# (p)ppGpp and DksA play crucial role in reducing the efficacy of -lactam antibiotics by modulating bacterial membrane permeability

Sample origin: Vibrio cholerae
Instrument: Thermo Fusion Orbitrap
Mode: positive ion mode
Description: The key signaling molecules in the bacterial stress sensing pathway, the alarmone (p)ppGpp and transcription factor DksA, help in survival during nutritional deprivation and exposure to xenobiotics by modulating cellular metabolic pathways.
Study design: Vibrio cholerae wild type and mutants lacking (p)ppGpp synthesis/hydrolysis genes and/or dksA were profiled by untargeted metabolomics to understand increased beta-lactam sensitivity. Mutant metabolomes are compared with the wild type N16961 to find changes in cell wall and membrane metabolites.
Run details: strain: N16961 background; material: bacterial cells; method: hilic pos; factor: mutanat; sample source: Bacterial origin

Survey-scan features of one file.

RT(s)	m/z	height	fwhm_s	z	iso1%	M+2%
177	402.173	3.1e4	7	-	-	-
177	162.058	2.1e4	7	-	-	-
177	783.636	6.4e3	9	-	-	-
177	199.169	4.7e3	23	-	-	-
179	143.118	6.2e4	18	-	-	-
179	346.222	3.0e4	5	-	-	-
179	127.073	2.4e4	16	-	-	-
179	328.223	2.2e4	21	1	23	-
179	397.184	1.7e4	14	-	-	-
179	226.082	1.4e4	7	-	-	-
179	287.780	1.1e4	32	-	-	-
179	318.191	9.6e3	32	-	-	-
179	758.222	8.9e3	64	-	-	-
179	98.097	7.4e3	14	-	-	-
181	392.218	3.3e4	12	1	33	-
181	155.054	1.9e4	18	-	-	-
181	322.714	1.5e4	7	-	-	-
181	836.646	1.2e4	21	-	-	-
181	244.264	1.1e4	9	-	-	-
181	822.669	1.0e4	11	-	-	-
181	880.502	9.5e3	19	-	-	-
181	381.217	8.0e3	23	-	-	-
181	882.499	7.8e3	23	-	-	-
181	398.644	6.5e3	32	-	-	-
181	868.523	6.2e3	19	-	-	-
181	347.736	5.7e3	28	-	-	-
183	258.074	4.7e4	7	-	-	-
183	304.187	4.2e4	9	-	-	-
183	389.239	2.8e4	9	-	-	-
183	838.643	1.4e4	37	-	-	-
183	309.061	1.2e4	5	-	-	-
183	260.186	1.0e4	28	-	-	-
183	342.143	8.7e3	7	-	-	-
183	133.072	8.3e3	19	-	-	-
183	363.710	7.8e3	23	-	-	-
183	420.319	7.6e3	44	-	-	-
183	664.457	7.3e3	127	-	-	-
183	532.440	5.8e3	30	-	-	-
183	685.203	5.0e3	21	-	-	-
183	553.369	4.5e3	19	-	-	-
184	399.260	3.2e4	7	-	-	-
184	657.393	2.5e4	5	-	-	-
184	364.187	2.0e4	7	-	-	-
184	444.282	1.7e4	7	-	-	-
184	439.292	8.1e3	7	-	-	-
184	490.287	7.0e3	7	-	-	-
184	203.086	6.0e3	50	-	-	-
184	735.993	5.8e3	14	-	-	-
184	115.075	5.3e3	32	-	-	-
184	260.107	4.9e3	14	-	-	-
186	487.287	6.8e4	5	-	-	-
186	263.139	6.0e4	7	-	-	-
186	446.261	5.2e4	7	-	-	-
186	150.113	2.8e4	9	-	-	-
186	383.169	2.3e4	7	-	-	-
186	274.176	2.3e4	7	-	-	-
186	457.248	2.1e4	9	-	-	-
186	429.271	2.0e4	7	-	-	-
186	416.251	1.9e4	7	-	-	-
186	328.127	1.6e4	7	-	-	-
186	251.106	1.5e4	7	-	-	-
186	524.344	1.4e4	7	-	-	-
186	456.282	1.4e4	7	-	-	-
186	238.993	1.1e4	12	-	-	-
186	430.266	1.0e4	9	-	-	-
186	470.297	1.0e4	9	-	-	-
186	520.276	1.0e4	21	-	-	-
186	385.245	9.5e3	9	-	-	-
186	402.234	8.5e3	7	-	-	-
186	291.228	7.7e3	7	-	-	-
186	443.286	6.6e3	16	-	-	-
186	312.925	6.5e3	9	-	-	-
186	129.066	5.2e3	11	-	-	-
188	377.146	6.0e4	30	1	20	-
188	203.139	5.9e4	7	-	-	-
188	246.145	4.3e4	7	-	-	-
188	320.182	4.0e4	7	-	-	-
188	254.967	3.1e4	11	-	-	-
188	260.161	3.0e4	7	-	-	-
188	300.192	2.5e4	9	-	-	-
188	331.198	2.4e4	7	-	-	-
188	460.277	2.3e4	9	-	-	-
188	330.202	2.2e4	7	-	-	-
188	328.899	1.1e4	9	-	-	-
188	361.208	1.0e4	9	-	-	-
188	425.276	9.6e3	11	-	-	-
188	721.507	8.0e3	37	-	-	-
188	500.308	6.9e3	11	-	-	-
188	132.102	6.3e3	30	-	-	-
188	113.048	5.0e3	11	-	-	-
190	234.097	6.3e4	7	-	-	-
190	150.006	5.1e4	18	-	-	-
190	171.028	4.2e4	18	-	-	-
190	259.165	3.7e4	7	-	-	-
190	276.155	3.2e4	7	-	-	-
190	314.207	2.2e4	11	-	-	-
190	336.071	2.1e4	14	-	-	-
190	415.102	1.6e4	27	-	-	-
190	385.342	1.5e4	14	-	-	-
190	231.134	1.4e4	9	-	-	-
190	302.150	1.2e4	11	-	-	-
190	205.086	5.5e3	58	-	-	-
190	402.832	5.3e3	9	-	-	-
190	152.005	4.4e3	11	-	-	-
190	266.054	4.4e3	11	-	-	-
192	186.222	4.9e4	7	-	-	-
192	234.178	2.6e4	276	-	-	-
192	192.175	2.3e4	5	-	-	-
192	298.115	2.1e4	21	-	-	-
192	139.915	1.8e4	19	-	-	-
192	567.277	1.7e4	7	-	-	-
192	339.141	1.4e4	14	-	-	-
192	228.232	1.4e4	209	-	-	-
192	134.033	1.1e4	18	-	-	-
192	293.243	7.6e3	21	-	-	-
192	255.243	6.8e3	34	-	-	-
192	95.024	6.4e3	37	-	-	-
192	170.854	5.9e3	41	-	-	-
192	137.133	5.3e3	39	-	-	-
192	218.154	5.1e3	19	-	-	-
192	364.342	4.6e3	23	-	-	-
192	136.105	4.4e3	34	-	-	-
193	259.104	3.6e4	21	-	-	-
193	246.243	3.3e4	9	-	-	-
193	114.894	2.9e4	23	-	-	-
193	336.691	2.6e4	9	-	-	-
193	305.269	2.0e4	280	-	-	-
193	244.787	1.7e4	9	-	-	-
193	246.784	1.4e4	9	-	-	-
193	289.141	1.2e4	211	-	-	-
193	247.094	1.2e4	28	-	-	-
193	213.847	1.1e4	21	-	-	-
193	141.102	7.6e3	27	-	-	-
193	289.777	7.3e3	11	-	-	-
193	276.254	6.6e3	60	-	-	-
193	116.017	5.4e3	65	-	-	-
193	479.306	4.8e3	12	-	-	-
193	159.113	4.6e3	16	-	-	-
195	171.149	4.8e4	271	1	12	-
195	474.268	1.8e4	9	-	-	-
195	202.946	1.2e4	11	-	-	-
195	606.769	1.1e4	11	-	-	-
195	242.139	1.1e4	37	-	-	-
195	351.330	4.4e3	16	-	-	-
197	530.839	2.7e4	25	-	-	-
197	514.865	2.5e4	14	-	-	-
197	512.868	2.2e4	12	-	-	-
197	528.842	2.0e4	35	-	-	-
197	200.165	1.7e4	9	-	-	-
197	532.836	1.7e4	9	-	-	-
197	588.797	1.4e4	9	-	-	-
197	456.906	1.2e4	35	-	-	-
197	516.862	1.1e4	9	-	-	-
197	662.730	1.1e4	7	-	-	-
197	440.932	8.5e3	34	-	-	-
197	498.891	7.5e3	32	-	-	-
197	494.862	7.4e3	34	-	-	-
197	137.063	7.0e3	25	-	-	-
197	251.205	5.6e3	129	-	-	-
199	138.043	6.5e4	7	-	-	-
199	365.003	5.5e4	34	-	-	-
199	418.932	4.5e4	35	1	11	-
199	102.091	3.6e4	42	-	-	-
199	202.217	1.9e4	7	-	-	-
199	402.958	1.4e4	34	-	-	-
199	477.309	1.4e4	18	-	-	-
199	202.146	1.2e4	23	-	-	-
199	780.948	1.2e4	30	-	-	-
199	296.210	1.2e4	26	-	-	-
199	496.179	8.6e3	11	-	-	-
199	202.211	8.2e3	12	-	-	-
199	872.852	7.2e3	30	-	-	-
199	310.051	5.4e3	26	-	-	-
199	205.188	5.1e3	21	-	-	-
199	309.247	5.1e3	50	-	-	-
200	74.060	3.4e4	16	-	-	-
200	367.000	1.9e4	34	-	-	-
200	796.922	1.4e4	30	-	-	-
200	629.075	1.3e4	12	-	-	-
200	975.097	1.3e4	25	-	-	-
200	346.003	9.6e3	30	-	-	-
200	202.150	9.2e3	12	-	-	-
200	800.917	8.3e3	28	-	-	-
200	992.073	6.4e3	23	-	-	-
200	137.029	6.4e3	19	-	-	-
200	870.854	6.4e3	28	-	-	-
200	874.849	5.5e3	26	-	-	-
200	557.858	5.3e3	14	-	-	-
200	292.067	5.0e3	25	-	-	-
200	272.096	4.6e3	21	-	-	-
202	553.164	4.5e4	16	1	26	-
202	153.041	3.2e4	12	-	-	-
202	560.154	2.8e4	26	1	22	-
202	372.249	2.0e4	9	-	-	-
202	202.144	1.5e4	16	-	-	-
202	723.993	1.4e4	26	-	-	-
202	360.995	1.2e4	16	-	-	-
202	653.053	5.3e3	14	-	-	-
202	269.141	5.3e3	11	-	-	-
202	746.969	5.2e3	16	-	-	-
